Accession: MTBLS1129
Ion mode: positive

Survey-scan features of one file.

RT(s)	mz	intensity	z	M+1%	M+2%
386	316.230	9.3e3	-	-	-
386	587.159	6.1e3	1	34	-
386	603.231	4.0e3	-	-	-
386	648.212	3.9e3	1	44	-
386	260.133	3.6e4	2	21	-
386	498.230	2.3e4	-	-	-
386	251.642	2.0e4	1	19	-
386	536.228	1.4e4	1	29	43
386	301.609	1.2e4	2	32	-
386	518.758	1.1e4	-	-	-
386	278.604	1.1e4	-	-	-
386	279.096	9.3e3	-	-	-
386	510.267	8.6e3	2	58	-
386	586.243	8.0e3	-	-	-
386	581.250	7.9e3	1	27	-
386	564.261	6.0e3	1	55	-
386	287.609	4.8e3	-	-	-
386	252.643	4.4e3	-	-	-
386	293.618	3.8e3	-	-	-
386	997.557	3.9e4	1	43	11
386	480.817	3.6e4	1	41	-
386	459.246	2.4e4	-	-	-
386	457.204	1.7e4	1	18	-
386	959.607	1.2e4	1	49	-
386	491.294	9.8e3	-	-	-
386	483.317	9.1e3	-	-	-
386	481.930	7.8e3	-	-	-
386	981.574	6.2e3	1	61	-
386	502.520	6.0e3	-	-	-
386	758.407	5.0e3	-	-	-
386	470.386	4.8e3	-	-	-
387	629.314	2.1e4	1	24	-
387	308.294	2.0e4	1	20	-
387	539.277	8.4e3	2	52	-
387	419.254	5.2e3	-	-	-
387	475.416	4.4e3	-	-	-
387	778.928	4.3e3	2	79	-
387	531.290	3.8e3	2	60	-
387	528.363	1.6e4	1	20	-
387	284.330	1.4e4	-	-	-
387	544.757	8.9e3	-	-	-
387	512.316	8.3e3	2	71	-
387	252.146	7.6e3	2	50	-
387	644.262	4.9e3	-	-	-
387	547.343	4.2e3	-	-	-
387	485.265	4.7e4	1	19	-
387	322.631	1.3e4	2	37	-
387	623.297	8.5e3	-	-	-
387	757.919	6.9e3	2	80	-
387	314.643	5.0e3	-	-	-
387	422.302	4.2e3	-	-	-
388	606.307	4.6e4	1	24	5
388	497.250	1.9e4	2	45	-
388	470.287	9.4e3	2	61	-
388	590.328	5.5e3	1	42	-
388	489.768	4.1e3	-	-	-
388	522.887	5.5e4	-	-	-
388	955.544	4.2e4	1	44	13
388	541.330	2.9e4	2	53	-
388	524.007	2.1e4	-	-	-
388	917.596	1.2e4	1	45	18
388	289.658	8.7e3	2	34	-
388	715.895	6.2e3	2	73	-
388	939.567	6.1e3	1	53	35
388	912.498	3.8e3	-	-	-
388	523.890	3.2e4	-	-	-
388	272.666	2.1e4	2	42	-
388	184.072	8.6e3	-	-	-
388	177.957	6.8e3	-	-	-
388	273.667	4.4e3	2	30	-
389	439.798	3.0e4	-	-	-
389	420.287	2.4e4	1	20	-
389	284.295	2.0e4	1	19	-
389	439.940	1.5e4	-	-	-
389	491.310	1.4e4	2	59	-
389	875.584	1.3e4	1	43	13
389	364.261	1.3e4	1	18	-
389	267.286	1.2e4	-	-	-
389	372.346	8.3e3	-	-	-
389	460.500	7.1e3	-	-	-
389	518.774	6.6e3	-	-	-
389	870.486	6.4e3	1	49	-
389	510.289	6.2e3	2	64	-
389	395.257	5.3e3	-	-	-
389	435.225	5.1e3	-	-	-
389	728.931	4.6e3	2	80	-
389	477.779	4.4e3	-	-	-
389	282.652	3.8e3	-	-	-
389	913.530	3.6e4	1	44	14
389	417.237	2.2e4	-	-	-
389	474.230	1.7e4	-	-	-
389	479.298	1.2e4	2	41	-
389	717.943	1.2e4	2	67	-
389	494.220	1.1e4	1	41	43
389	491.808	8.5e3	-	-	-
389	736.914	8.5e3	2	73	-
389	482.587	8.4e3	-	-	-
389	247.630	8.3e3	2	26	-
389	251.152	8.1e3	-	-	-
389	230.638	7.3e3	2	45	-
389	508.284	6.5e3	-	-	-
389	468.256	6.3e3	2	65	-
389	897.557	6.3e3	1	61	-
389	449.782	5.3e3	-	-	-
389	426.569	3.5e4	1	7	-
389	456.220	3.0e4	-	-	-
389	476.747	9.3e3	-	-	-
389	694.891	5.4e3	2	69	-
390	260.658	2.5e4	2	26	-
390	506.276	1.5e4	-	-	-
390	539.241	1.1e4	1	26	-
390	257.598	1.0e4	-	-	-
390	451.212	6.7e3	-	-	-
390	544.229	5.9e3	-	-	-
390	566.314	4.5e3	-	-	-
390	530.324	8.6e3	1	36	-
391	198.941	1.2e4	-	-	-
391	231.909	7.1e3	-	-	-
391	564.297	5.7e3	-	-	-
391	400.304	4.9e3	-	-	-
391	572.372	3.5e4	1	26	-
391	594.352	1.8e4	1	30	11
391	725.555	1.2e4	-	-	-
391	448.340	4.8e3	-	-	-
391	548.371	4.8e3	-	-	-
392	305.662	5.5e3	2	33	-
392	621.297	4.8e3	1	26	-
392	301.611	4.6e3	2	39	-
392	518.257	3.5e4	1	19	-
392	300.991	7.3e3	1	18	18
392	637.266	6.1e3	1	25	-
392	251.642	5.7e3	-	-	-
392	457.204	4.5e3	-	-	-
393	406.272	9.5e3	1	20	-
393	301.140	5.1e3	-	-	-
393	489.280	1.4e4	1	36	-
393	468.308	9.1e3	1	20	-
393	623.295	4.5e3	-	-	-
393	225.911	4.0e3	-	-	-
393	399.176	6.4e3	1	25	-
393	239.969	6.1e3	-	-	-
393	272.669	4.7e3	-	-	-
394	411.093	1.4e4	1	30	20
394	546.280	5.5e3	1	24	-
394	524.297	3.5e4	1	23	3
394	510.355	2.1e4	1	23	-
394	143.996	1.4e4	-	-	-
394	562.245	5.8e3	-	-	-
394	217.107	4.1e3	-	-	-
395	342.336	8.7e3	-	-	-
396	489.362	6.9e3	-	-	-
396	491.286	4.2e3	2	52	-
396	452.373	4.0e4	1	24	5
396	453.374	9.1e3	1	22	-
396	512.308	5.4e3	2	60	-
396	258.133	3.9e3	-	-	-
397	326.379	1.7e4	1	20	-
397	502.762	4.6e3	1	17	-
397	390.277	4.0e3	1	30	-
397	587.236	3.8e3	-	-	-
397	464.703	3.9e4	-	-	-
397	483.288	2.2e4	2	59	-
397	292.300	2.1e4	1	19	-
397	464.814	1.9e4	-	-	-
397	482.235	1.8e4	-	-	-
397	725.555	1.8e4	1	39	10
397	443.249	1.2e4	-	-	-
397	565.255	9.7e3	1	24	-
397	520.234	9.6e3	1	42	46
397	441.211	8.5e3	1	20	-
397	782.565	8.0e3	1	42	-
397	310.311	7.6e3	1	21	-
397	965.562	7.4e3	1	45	-
397	465.712	4.9e3	-	-	-
398	530.359	4.6e4	1	21	-
398	270.609	1.1e4	2	28	-
398	570.246	7.7e3	-	-	-
398	632.217	6.2e3	1	30	14
398	446.300	5.9e3	1	28	-
398	272.659	5.7e3	-	-	-
398	273.667	1.8e4	-	-	-
398	243.644	1.3e4	1	21	-
398	528.343	9.9e3	1	23	-
398	274.165	5.1e3	-	-	-
398	244.149	5.1e3	-	-	-
398	505.317	4.1e3	2	60	-
398	592.328	3.9e3	-	-	-
398	570.353	3.7e4	1	26	-
399	414.357	1.3e4	1	24	-
399	293.663	1.2e4	2	30	-
399	507.360	8.4e3	-	-	-
399	440.409	7.6e3	1	28	-
399	780.518	5.3e3	1	45	-
399	253.633	6.7e3	-	-	-
399	490.291	6.8e3	-	-	-
400	736.484	6.7e3	1	37	-
400	274.656	1.2e4	-	-	-
401	368.352	4.5e4	1	28	5
401	142.977	1.6e4	-	-	-
401	594.309	3.9e3	-	-	-
401	214.918	2.8e4	-	-	-
401	309.278	4.3e3	-	-	-
401	239.966	6.5e3	-	-	-
401	272.933	5.1e3	-	-	-
402	217.107	4.3e3	-	-	-
402	371.275	4.7e4	1	16	3
402	305.269	4.4e4	1	15	3
402	151.096	8.8e3	1	9	-
403	349.295	2.4e4	-	-	-
403	350.325	2.2e4	1	18	-
403	284.226	1.9e4	1	12	-
403	343.225	8.6e3	1	22	-
403	692.457	6.4e3	1	37	-
403	394.350	4.8e3	1	22	-
403	228.233	9.5e3	-	-	-
403	483.287	4.4e3	-	-	-
403	467.329	4.4e3	-	-	-
403	293.611	4.4e3	2	31	-
404	464.703	5.2e3	-	-	-
404	243.647	5.2e3	-	-	-
404	360.362	4.4e3	1	25	-
404	678.475	4.4e3	1	38	-
404	273.667	5.2e3	-	-	-
404	570.246	4.0e3	1	33	-
404	245.635	7.5e3	-	-	-
404	648.431	5.5e3	1	35	-
404	474.294	8.6e3	1	28	-
404	542.442	3.9e3	1	35	-
405	490.265	5.0e3	1	24	-
405	506.358	1.0e4	1	26	-
405	634.449	5.5e3	1	35	-
405	239.969	6.0e3	-	-	-
406	590.426	6.7e3	-	-	-
406	604.408	4.8e3	-	-	-
407	494.321	1.8e4	1	23	-
407	110.009	9.2e3	-	-	-
407	232.927	4.6e3	-	-	-
408	184.003	6.8e3	-	-	-
408	546.397	6.4e3	1	32	-
408	677.336	6.0e3	-	-	-
408	536.370	1.7e4	-	-	-
408	264.644	4.7e3	2	24	-
408	485.233	4.1e3	-	-	-
408	534.391	6.9e3	1	24	-
408	134.117	6.9e3	-	-	-
408	512.308	6.1e3	1	29	-
409	560.379	4.4e3	1	30	-
409	239.966	6.2e3	-	-	-
409	502.373	4.8e3	-	-	-
409	337.105	4.0e3	-	-	-
410	255.945	8.9e3	-	-	-
410	115.964	5.0e3	-	-	-
410	419.275	5.7e3	1	24	-
410	167.012	1.0e4	-	-	-
410	375.249	5.3e3	-	-	-
411	474.295	1.6e4	1	20	7
411	245.635	1.1e4	-	-	-
411	217.104	5.3e3	-	-	-
411	447.215	5.2e3	-	-	-
411	339.295	3.8e3	-	-	-
411	360.361	1.9e4	1	23	4
412	430.386	1.6e4	1	18	-
412	496.375	5.1e3	1	21	-
413	450.354	1.3e4	1	24	-
413	428.584	8.5e3	-	-	-
413	477.226	7.4e3	-	-	-
413	504.306	3.3e4	1	22	-
413	260.641	2.0e4	2	32	-
413	566.276	4.4e3	1	35	-
413	520.273	1.5e4	1	22	-
414	330.247	4.4e3	-	-	-
414	546.353	4.5e4	1	23	-
415	104.107	3.1e4	1	5	-
415	281.662	2.2e4	2	29	-
415	608.324	9.3e3	1	32	8
415	524.607	3.9e3	-	-	-
415	151.036	3.8e3	-	-	-
416	273.914	3.8e3	-	-	-
417	312.364	1.3e4	1	21	-
417	255.942	7.0e3	-	-	-
417	371.766	5.5e3	-	-	-
417	627.533	4.6e3	1	42	-
418	478.329	1.5e4	1	25	-
418	526.314	1.0e4	1	21	-
418	239.969	5.7e3	-	-	-
418	125.086	5.3e3	-	-	-
418	732.550	4.2e3	-	-	-
418	413.263	4.2e3	-	-	-
418	400.378	9.2e3	1	25	-
418	309.204	8.8e3	1	17	-
418	225.911	7.0e3	-	-	-
418	297.240	3.9e3	1	20	-
419	688.522	4.7e3	1	45	-
420	508.340	6.3e3	-	-	-
420	644.495	6.2e3	-	-	-
420	343.285	5.1e3	-	-	-
420	279.092	1.1e4	-	-	-
420	441.188	4.4e3	1	25	-
420	310.313	1.4e4	-	-	-
420	285.241	4.5e3	-	-	-
421	541.241	3.1e4	-	-	-
421	101.951	9.3e3	-	-	-
421	338.347	8.6e3	-	-	-
421	280.096	4.4e3	-	-	-
421	566.275	3.3e4	1	26	6
421	782.566	3.0e4	1	39	-
421	780.548	1.4e4	1	38	-
421	480.404	1.3e4	1	23	-
421	572.368	1.2e4	-	-	-
421	550.387	1.1e4	1	27	-
421	808.580	9.8e3	1	44	-
421	583.268	8.3e3	1	24	-
421	302.616	7.7e3	-	-	-
421	832.578	7.3e3	-	-	-
421	448.289	5.4e3	-	-	-
421	867.542	4.4e3	-	-	-
421	806.565	4.3e3	-	-	-
421	538.244	3.5e4	1	28	39
421	269.643	2.4e4	2	27	-
421	588.258	8.7e3	-	-	-
421	493.811	8.4e3	2	84	-
421	512.283	8.3e3	2	71	-
421	529.254	7.9e3	2	51	-
421	600.469	6.8e3	1	31	-
421	279.616	5.8e3	-	-	-
421	579.270	4.5e3	-	-	-
421	620.197	4.2e3	1	40	68
421	577.248	4.1e3	1	36	-
422	963.638	4.7e4	1	40	10
422	461.264	3.8e4	1	19	5
422	504.533	2.8e4	-	-	-
422	518.256	1.7e4	1	15	-
422	985.609	1.5e4	1	55	26
422	500.245	1.1e4	-	-	-
422	520.772	1.0e4	1	21	-
422	261.650	9.4e3	-	-	-
422	760.927	8.1e3	2	86	-
422	290.140	7.8e3	-	-	-
422	421.271	7.7e3	1	24	-
422	271.980	5.1e3	-	-	-
422	530.255	4.9e3	-	-	-
422	270.625	3.8e3	-	-	-
422	310.309	3.3e4	1	21	-
422	464.531	1.6e4	-	-	-
422	273.166	1.4e4	2	49	-
422	459.219	4.1e3	-	-	-
422	781.951	6.1e3	2	80	-
423	514.333	1.6e4	2	62	-
423	500.801	4.4e3	-	-	-
423	550.288	4.4e3	-	-	-
423	525.905	4.2e4	-	-	-
423	506.359	3.8e4	1	28	4
423	526.023	2.3e4	-	-	-
423	531.309	1.1e4	2	55	-
423	627.470	1.0e4	1	33	-
423	184.074	9.6e3	-	-	-
423	556.445	6.2e3	-	-	-
423	794.988	4.3e3	2	86	-
423	177.957	3.8e3	-	-	-
423	546.774	2.6e4	-	-	-
423	541.293	9.7e3	2	57	-
423	533.306	6.9e3	2	42	-
423	311.163	5.8e3	-	-	-
423	283.175	4.3e3	-	-	-
423	291.650	4.2e3	-	-	-
424	543.344	5.4e4	2	49	-
424	530.378	2.0e4	-	-	-
424	646.277	1.5e4	1	46	19
424	592.347	9.1e3	1	35	20
424	294.188	7.7e3	2	49	-
424	535.358	6.3e3	2	107	-
424	554.331	6.3e3	2	60	-
424	805.023	4.9e3	2	92	-
424	808.026	4.0e3	1	70	-
424	290.665	2.4e4	2	30	-
424	552.330	8.4e3	2	37	-
424	614.337	7.3e3	1	26	-
424	626.302	7.0e3	1	30	32
424	303.193	5.6e3	2	43	-
424	370.366	5.4e3	1	26	-
424	631.329	2.4e4	1	24	5
424	323.640	1.4e4	2	31	-
424	625.314	1.3e4	-	-	-
424	512.416	7.5e3	1	28	-
424	315.651	6.1e3	2	42	-
425	332.627	6.0e3	-	-	-
425	630.304	4.8e3	-	-	-
425	735.421	6.2e3	1	47	-
425	475.282	4.9e3	1	24	-
425	473.346	4.4e3	-	-	-
426	468.389	6.7e3	1	23	-
426	429.320	5.7e3	-	-	-
427	371.265	1.2e4	-	-	-
427	239.966	3.8e3	-	-	-
427	214.918	1.3e4	-	-	-
427	503.247	5.2e3	-	-	-
427	363.311	3.9e3	-	-	-
428	490.326	7.7e3	-	-	-
428	255.945	4.5e3	-	-	-
428	297.239	4.4e3	1	16	-
